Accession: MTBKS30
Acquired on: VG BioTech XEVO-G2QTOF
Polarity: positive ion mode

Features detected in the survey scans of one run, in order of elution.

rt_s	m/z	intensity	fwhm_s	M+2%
175	308.094	1.7e2	5	-
175	382.065	1.6e2	11	-
175	689.166	3.0e2	4	-
175	723.201	2.5e2	10	-
175	711.210	2.4e2	6	-
175	487.156	1.6e2	2	-
175	487.128	1.5e2	7	-
175	516.138	1.3e2	14	-
176	465.110	4.3e2	6	-
176	465.091	4.0e2	6	-
176	705.162	2.4e2	9	-
176	154.989	2.3e2	10	-
176	762.110	2.3e2	3	-
176	297.075	1.7e2	9	-
177	707.190	3.8e2	12	-
177	611.167	2.9e2	4	-
177	130.009	2.0e2	5	-
177	127.076	1.8e2	13	-
177	295.058	1.4e2	8	-
177	242.141	3.7e2	2	-
177	509.220	3.0e2	3	-
177	199.990	1.5e2	10	-
178	386.210	2.8e2	4	-
178	223.136	2.2e2	3	-
178	414.236	1.9e2	4	-
178	675.191	1.4e2	9	-
178	205.123	3.1e2	2	-
178	509.211	2.3e2	4	-
179	709.187	5.2e2	4	-
179	387.209	3.2e2	2	-
179	323.123	2.5e2	3	-
179	186.957	2.1e2	10	-
180	158.001	3.3e2	8	-
180	130.968	3.1e2	6	-
180	165.091	3.1e2	2	-
180	141.961	2.8e2	7	-
180	308.090	2.5e2	6	-
180	205.120	1.9e2	1	-
180	346.135	1.7e2	2	-
180	182.086	1.5e2	3	-
180	147.929	1.3e2	5	-
180	705.173	2.6e2	6	-
180	213.110	1.4e2	3	-
180	919.278	2.3e2	3	-
180	171.993	1.6e2	9	-
181	143.039	1.5e2	7	-
181	225.146	1.4e2	4	-
183	318.151	3.7e2	4	-
183	493.206	1.7e2	3	-
183	156.101	1.5e2	4	-
183	181.088	1.4e2	11	-
183	613.179	2.5e2	10	-
184	209.155	3.8e2	7	-
184	427.168	3.2e2	4	-
184	165.044	2.4e2	6	-
184	795.190	2.3e2	8	-
184	810.137	2.0e2	10	-
184	583.627	1.8e2	5	-
184	575.120	1.6e2	7	-
184	153.089	1.4e2	7	-
185	173.131	4.4e2	6	-
185	354.096	2.9e2	10	-
186	337.092	2.0e2	4	-
186	186.952	1.5e2	9	-
187	387.199	3.7e2	7	-
187	181.050	3.7e2	12	-
188	419.129	3.6e2	6	-
188	461.225	2.5e2	6	-
188	179.036	1.8e2	9	-
189	761.237	3.7e2	7	-
189	426.230	2.7e2	5	-
189	965.259	2.6e2	7	-
189	398.199	2.3e2	7	-
191	319.122	3.5e2	5	-
191	157.999	2.1e2	5	-
191	112.021	1.7e2	6	-
191	163.063	1.4e2	7	-
192	227.165	2.9e2	3	-
192	112.017	1.4e2	15	-
192	288.016	3.7e2	4	-
192	517.139	3.7e2	7	-
192	408.088	2.7e2	3	-
192	495.217	2.6e2	8	-
192	871.229	1.3e2	8	-
193	145.028	5.3e2	4	-
193	422.138	4.1e2	4	-
193	443.225	4.0e2	5	-
193	535.143	3.5e2	5	-
193	368.109	3.3e2	5	-
193	330.478	1.7e2	5	-
193	148.059	1.5e2	8	-
194	414.174	3.7e2	2	-
194	417.197	2.3e2	3	-
194	225.149	2.1e2	4	-
194	791.134	1.5e2	3	-
194	113.096	1.4e2	3	-
195	416.701	3.3e2	6	-
195	409.077	2.5e2	4	-
195	184.988	1.4e2	2	-
195	186.055	1.3e2	6	-
